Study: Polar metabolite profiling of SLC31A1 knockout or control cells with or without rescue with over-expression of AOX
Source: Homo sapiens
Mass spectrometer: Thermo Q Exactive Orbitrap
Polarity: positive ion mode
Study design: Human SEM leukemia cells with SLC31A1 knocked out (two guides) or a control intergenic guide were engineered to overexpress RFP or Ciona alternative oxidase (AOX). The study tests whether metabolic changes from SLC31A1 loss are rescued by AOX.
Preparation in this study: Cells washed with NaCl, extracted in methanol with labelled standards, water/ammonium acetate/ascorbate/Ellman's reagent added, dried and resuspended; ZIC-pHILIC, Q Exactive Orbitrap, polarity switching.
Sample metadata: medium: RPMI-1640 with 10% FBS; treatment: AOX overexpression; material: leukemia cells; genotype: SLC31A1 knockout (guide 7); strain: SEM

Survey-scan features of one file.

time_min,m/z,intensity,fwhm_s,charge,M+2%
1.63,774.593,1.2e6,28,1,10
1.63,772.614,7.6e5,31,1,-
1.63,118.065,6.0e5,10,-,-
1.63,171.138,5.9e5,18,-,-
1.63,105.033,5.1e5,12,-,-
1.63,692.553,4.3e5,16,1,-
1.63,776.575,4.3e5,9,1,96
1.66,530.288,5.4e5,10,1,-
1.68,703.569,7.1e6,18,1,10
1.68,701.552,9.6e5,13,1,-
1.68,184.074,7.8e5,18,-,-
1.68,862.619,6.7e5,18,1,-
1.68,280.136,3.8e5,43,1,-
1.68,675.537,3.8e5,13,1,-
1.73,309.227,3.8e5,19,-,-
1.78,335.105,1.4e6,36,1,-
1.78,160.043,1.1e6,39,-,-
1.78,524.371,1.0e6,12,1,5
1.78,176.071,5.8e5,39,1,-
1.81,251.185,7.8e5,31,1,-
1.83,496.340,5.6e5,12,1,-
1.95,264.078,6.8e5,34,-,-
2.00,774.629,4.1e5,69,1,-
2.10,226.180,1.7e6,37,-,-
2.10,459.067,1.4e6,23,1,-
2.10,244.191,1.1e6,36,-,-
2.23,184.061,5.5e5,23,-,-
2.25,249.135,3.8e6,26,1,-
2.25,348.064,1.9e6,41,1,4
2.25,445.051,3.8e5,18,1,-
2.30,239.066,6.4e6,26,1,-
2.30,404.074,6.0e5,24,-,-
2.35,167.082,1.1e7,8,-,-
2.38,238.082,2.7e6,26,1,-
2.41,192.160,1.5e6,27,1,-
2.41,325.102,1.1e6,26,1,-
2.41,239.149,7.6e5,36,1,7
2.41,423.150,4.1e5,29,1,-
2.46,121.076,1.0e6,33,1,-
2.48,195.123,2.3e6,33,1,-
